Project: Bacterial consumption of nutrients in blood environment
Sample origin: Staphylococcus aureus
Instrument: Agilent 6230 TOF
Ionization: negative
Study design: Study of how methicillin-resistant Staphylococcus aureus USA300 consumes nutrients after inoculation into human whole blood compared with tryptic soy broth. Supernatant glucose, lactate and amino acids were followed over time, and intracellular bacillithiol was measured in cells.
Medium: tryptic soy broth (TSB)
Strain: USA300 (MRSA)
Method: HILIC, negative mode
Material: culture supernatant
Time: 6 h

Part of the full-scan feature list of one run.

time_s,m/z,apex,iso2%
426,273.155,8.9e4,3
426,309.132,8.3e4,42
439,131.045,1.0e5,-
451,711.219,1.0e5,10
451,795.180,6.2e4,19
466,196.945,9.0e4,-
485,128.958,3.2e5,-
488,966.000,4.7e5,-
498,216.933,6.1e4,-
521,174.087,7.0e4,-
523,949.669,1.1e5,22
524,1017.657,7.2e4,20
525,298.150,1.1e5,-
525,939.640,9.7e4,50
527,366.138,7.2e4,-
531,264.933,8.1e4,-
533,119.035,1.6e5,-
541,242.113,8.5e4,-
542,214.047,1.5e5,-
544,180.971,1.5e5,-
544,279.108,1.2e5,-
544,112.039,6.7e4,-
547,728.343,5.9e4,15
550,403.182,1.7e5,5
553,164.037,9.9e4,6
553,499.251,5.5e4,8
554,543.277,3.1e5,7
554,292.064,5.4e4,-
557,506.235,1.7e5,6
559,542.212,7.4e4,-
562,317.145,6.3e5,-
563,353.122,9.7e4,36
569,265.093,6.2e5,2
569,339.106,2.0e5,35
569,301.069,1.9e5,32
569,379.086,1.6e5,3
569,303.129,1.1e5,-
570,586.283,2.8e5,8
570,613.265,1.3e5,13
570,503.192,9.2e4,9
570,541.228,6.1e4,12
574,494.227,5.6e4,10
575,292.105,1.3e5,32
575,256.129,1.2e5,-
576,559.235,1.0e5,-
577,355.101,1.9e5,34
577,319.124,1.9e5,-
577,557.223,8.9e4,-
581,549.215,1.3e5,7
582,321.080,1.5e5,-
584,270.083,1.4e5,-
584,243.064,9.1e4,34
584,237.983,9.0e4,-
587,269.080,9.2e5,-
587,471.202,3.6e5,-
587,271.077,3.1e5,-
589,1077.593,9.5e4,22
590,279.108,2.3e5,-
590,296.098,1.3e5,-
590,472.204,8.9e4,-
590,233.101,7.7e4,-
594,347.097,1.8e6,2
600,414.198,1.6e5,4
600,351.091,9.7e4,-
605,135.970,1.5e5,-
605,112.039,5.2e4,-
606,132.867,1.1e5,-
607,134.864,1.2e5,-
608,144.922,1.8e5,-
610,628.306,1.3e5,9
614,399.154,1.3e5,34
615,259.059,2.4e5,36
615,461.181,9.5e4,-
615,286.078,6.4e4,-
616,337.075,4.5e5,3
618,626.297,5.4e5,-
620,132.922,7.1e4,-
624,61.988,2.0e5,-
625,233.028,3.1e5,1
627,80.975,1.4e6,34
630,134.889,9.0e4,-
632,955.971,3.3e5,-
632,957.969,1.2e5,-
633,208.971,8.2e4,-
635,956.974,6.9e4,-
636,429.128,9.0e4,34
640,286.070,4.8e5,34
640,364.086,4.2e5,2
640,488.192,1.7e5,10
640,313.089,7.9e4,-
641,660.310,8.3e4,9
647,532.236,7.4e4,8
649,300.085,4.6e5,34
649,378.102,3.1e5,3
649,502.208,1.6e5,10
649,327.105,7.3e4,-
650,275.123,1.2e5,-
656,580.309,8.5e5,7
658,698.310,7.2e4,-
662,305.078,6.6e4,-
663,248.959,5.2e5,-
663,197.962,9.1e4,-
663,102.956,7.6e4,-
664,237.090,5.5e5,-
664,373.065,2.3e5,7
664,180.971,8.7e4,-
664,322.068,5.9e4,-
665,295.049,1.3e5,40
665,170.943,1.0e5,-
665,497.171,6.9e4,16
667,96.960,1.5e5,-
677,263.090,3.0e5,34
677,341.107,1.5e5,-
677,465.212,1.3e5,-
680,190.037,3.3e5,32
680,392.160,3.0e5,-
680,303.122,1.3e5,-
680,217.056,7.8e4,-
680,673.316,6.0e4,-
680,505.243,6.0e4,12
680,283.104,5.6e4,-
681,268.054,1.1e6,-
681,687.418,4.0e5,10
681,381.138,2.4e5,-
681,524.247,1.6e5,-
681,453.210,5.6e4,10
682,309.131,1.2e6,2
682,422.214,1.1e5,-
682,477.281,9.1e4,-
683,574.335,1.3e6,7
683,688.330,1.0e5,-
683,387.224,9.5e4,-
685,267.145,6.4e5,-
685,268.145,1.1e5,-
685,328.172,7.4e4,-
685,331.112,5.3e4,-
686,154.061,1.5e6,1
686,567.331,9.2e4,7
686,521.325,7.6e4,6
686,347.214,7.1e4,-
687,173.103,2.6e5,-
687,557.304,1.4e5,36
687,759.424,1.1e5,14
687,393.219,5.5e4,-
687,369.196,5.4e4,-
688,413.250,8.7e4,-
688,287.096,6.7e4,-
688,209.080,5.3e4,-
690,241.093,6.6e5,2
690,258.181,2.9e5,-
690,324.166,1.4e5,7
690,354.177,1.4e5,-
690,372.173,7.7e4,-
690,433.180,5.5e4,-
690,633.301,5.3e4,-
691,555.350,7.0e5,-
691,359.228,3.1e5,-
691,255.109,2.1e5,-
691,395.203,2.0e5,11
691,431.181,1.4e5,-
691,420.233,9.7e4,-
691,274.140,8.4e4,18
692,158.979,6.5e4,-
693,244.165,6.2e5,-
693,225.098,3.6e5,-
693,253.129,2.7e5,-
693,345.212,2.1e5,-
693,315.202,8.0e4,-
693,358.157,6.5e4,-
693,280.141,5.7e4,-
693,259.077,5.7e4,80
694,364.198,1.9e6,3
694,478.190,8.6e4,-
695,465.245,6.9e4,-
695,432.185,5.4e4,-
696,331.196,1.0e5,-
697,487.286,3.8e5,-
697,547.287,1.6e5,-
697,305.077,9.3e4,-
697,405.177,8.0e4,-
697,313.184,7.4e4,-
698,237.090,1.2e6,6
698,145.097,5.1e5,-
698,291.202,4.0e5,3
698,295.049,1.5e5,36
698,373.191,1.3e5,-
698,180.971,1.2e5,-
698,281.071,1.2e5,-
698,191.102,1.1e5,-
698,435.234,9.8e4,-
698,301.186,8.0e4,-
698,527.316,7.5e4,-
698,497.171,7.0e4,-
699,451.229,2.0e5,6
699,181.073,1.1e5,35
699,406.217,1.0e5,-
699,154.061,7.8e4,-
699,632.339,7.3e4,-
699,322.068,6.1e4,-
701,343.126,2.3e5,34
702,331.162,1.0e5,-
703,444.228,7.3e5,8
703,225.098,4.0e5,-
703,282.121,2.8e5,38
703,360.138,8.5e4,-
703,381.188,8.1e4,-
703,484.243,6.5e4,-
704,246.145,7.4e5,2
704,307.150,6.8e5,4
704,412.255,1.5e5,-
705,216.134,3.8e5,2
706,549.278,2.5e5,7
706,252.111,1.8e5,31
706,644.309,1.5e5,-
706,366.138,1.2e5,-
706,330.127,8.4e4,-
707,373.065,1.2e5,-
707,232.129,1.1e5,-
707,421.143,9.0e4,-
707,288.122,5.6e4,36
708,268.105,1.4e5,25
708,545.259,7.4e4,-
709,558.221,1.3e5,11
709,480.205,1.1e5,41
712,302.100,2.2e5,-
712,292.071,7.6e4,37
714,515.265,6.2e4,15
718,170.832,5.3e5,79
718,168.835,3.5e5,-
718,174.827,2.0e5,-
726,483.292,9.4e4,6
735,469.276,1.1e5,5
735,718.351,6.9e4,11
741,677.336,3.9e5,9
745,80.975,1.9e6,-
745,134.866,5.3e4,-
746,160.841,6.9e5,96
746,164.835,2.1e5,12
750,96.960,2.5e5,-
751,378.138,3.0e5,3
751,300.122,2.0e5,34
751,327.141,6.1e4,-
755,208.972,1.1e5,-
757,373.065,1.6e5,7
757,170.943,1.0e5,33
764,652.341,1.6e5,9
764,870.413,9.5e4,16
764,520.255,5.3e4,-
765,282.156,3.9e5,2
765,318.132,2.0e5,33
765,396.149,8.0e4,-
765,659.372,5.9e4,-
765,515.319,5.4e4,-
767,395.240,9.3e4,-
767,180.972,8.6e4,-
767,431.217,5.3e4,35
768,248.959,4.2e5,-
768,492.293,1.8e5,-
769,342.179,7.7e4,33
769,420.195,5.8e4,-
773,516.231,2.8e5,5
773,647.272,9.2e4,12
782,629.351,7.1e4,9
787,1149.580,9.9e4,23
788,206.971,1.1e5,-
789,256.954,3.1e5,7
789,178.976,1.3e5,-
789,306.936,9.7e4,-
789,230.954,6.4e4,-
790,228.963,6.2e4,-
793,240.958,9.0e4,-
794,290.941,5.7e4,-
913,170.832,5.8e4,-
925,160.841,4.5e5,94
925,255.821,1.4e5,101
926,197.806,5.2e4,-
928,164.835,1.4e5,-
938,248.959,2.6e5,1
938,197.962,1.4e5,-
